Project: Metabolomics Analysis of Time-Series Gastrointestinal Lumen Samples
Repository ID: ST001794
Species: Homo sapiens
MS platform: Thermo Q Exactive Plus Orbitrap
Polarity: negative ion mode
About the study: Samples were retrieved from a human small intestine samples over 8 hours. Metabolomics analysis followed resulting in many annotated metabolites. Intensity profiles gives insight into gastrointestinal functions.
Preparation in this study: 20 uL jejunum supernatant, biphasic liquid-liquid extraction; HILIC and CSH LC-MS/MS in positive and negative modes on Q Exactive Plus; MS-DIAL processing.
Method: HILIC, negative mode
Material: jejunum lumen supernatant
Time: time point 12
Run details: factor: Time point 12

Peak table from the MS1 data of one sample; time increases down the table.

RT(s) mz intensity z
299 112.080 7.6e4 -
300 519.275 3.4e5 2
300 590.245 1.9e5 1
300 85.003 8.0e4 -
300 526.283 8.0e4 -
300 132.866 5.6e5 -
300 538.319 4.4e5 1
300 516.292 1.5e5 1
300 589.232 8.2e4 -
301 301.626 5.8e5 2
301 604.259 9.7e4 1
301 194.995 4.1e5 -
301 241.071 1.3e5 -
301 232.058 8.2e4 -
301 548.277 8.1e4 -
301 163.075 8.1e4 -
302 232.930 1.1e5 -
302 555.297 3.9e5 1
302 89.023 5.8e5 -
302 160.934 9.2e4 -
302 115.919 2.5e5 -
302 448.124 1.3e5 1
303 531.298 5.5e5 1
303 65.013 2.0e5 -
303 199.060 5.3e5 1
303 115.919 2.2e5 -
303 112.984 2.9e5 -
303 116.927 1.6e5 -
303 448.491 8.3e4 -
304 112.079 2.0e5 -
304 61.987 1.6e5 -
304 478.315 1.2e5 1
304 539.287 8.3e4 -
304 190.049 8.5e4 -
304 281.087 8.1e4 -
304 268.638 3.3e5 2
304 538.283 2.8e5 -
304 65.013 2.0e5 -
304 359.124 8.7e4 -
305 590.245 2.0e5 1
305 115.919 1.9e5 -
305 465.320 1.0e5 -
305 165.018 1.0e5 -
305 171.830 8.2e4 -
305 301.626 4.9e5 2
305 169.832 1.6e5 -
305 167.835 1.1e5 -
305 604.260 1.1e5 1
306 289.067 3.3e5 1
306 136.861 1.9e5 -
306 279.038 1.7e5 1
306 479.300 1.5e5 1
306 261.630 1.5e5 2
306 258.097 1.4e5 1
306 139.005 1.4e5 -
307 115.069 4.2e5 -
307 555.297 3.0e5 1
307 224.055 1.2e5 -
307 536.267 2.6e5 1
307 267.630 2.2e5 2
307 524.267 1.1e5 -
307 512.257 1.9e5 -
308 510.753 3.1e5 1
308 255.620 1.7e5 2
308 395.206 9.2e4 -
308 101.932 9.8e4 -
309 224.061 4.6e5 2
309 295.110 9.2e4 2
309 498.279 2.5e5 -
310 116.024 1.1e5 -
310 140.984 7.7e4 -
311 504.332 4.4e5 1
311 358.132 9.0e4 1
311 583.111 8.4e4 1
311 505.315 9.0e4 1
311 65.013 2.6e5 1
311 115.919 2.5e5 -
311 253.064 1.4e5 2
312 156.065 1.5e5 1
312 316.134 1.0e5 2
312 323.621 4.3e5 2
313 197.807 1.2e5 -
313 115.013 1.0e5 -
313 158.019 8.1e4 -
314 124.068 9.6e4 -
314 201.025 8.8e4 -
314 448.133 8.7e4 3
314 225.068 2.0e5 -
314 184.060 4.8e5 1
314 377.134 1.8e5 1
314 116.927 1.6e5 -
314 448.486 7.9e4 -
314 232.058 1.6e5 2
314 390.239 2.2e5 1
314 494.257 1.1e5 1
314 191.055 7.7e4 -
315 100.932 5.7e5 -
315 639.409 1.8e5 1
315 631.384 1.3e5 1
315 236.055 1.2e5 1
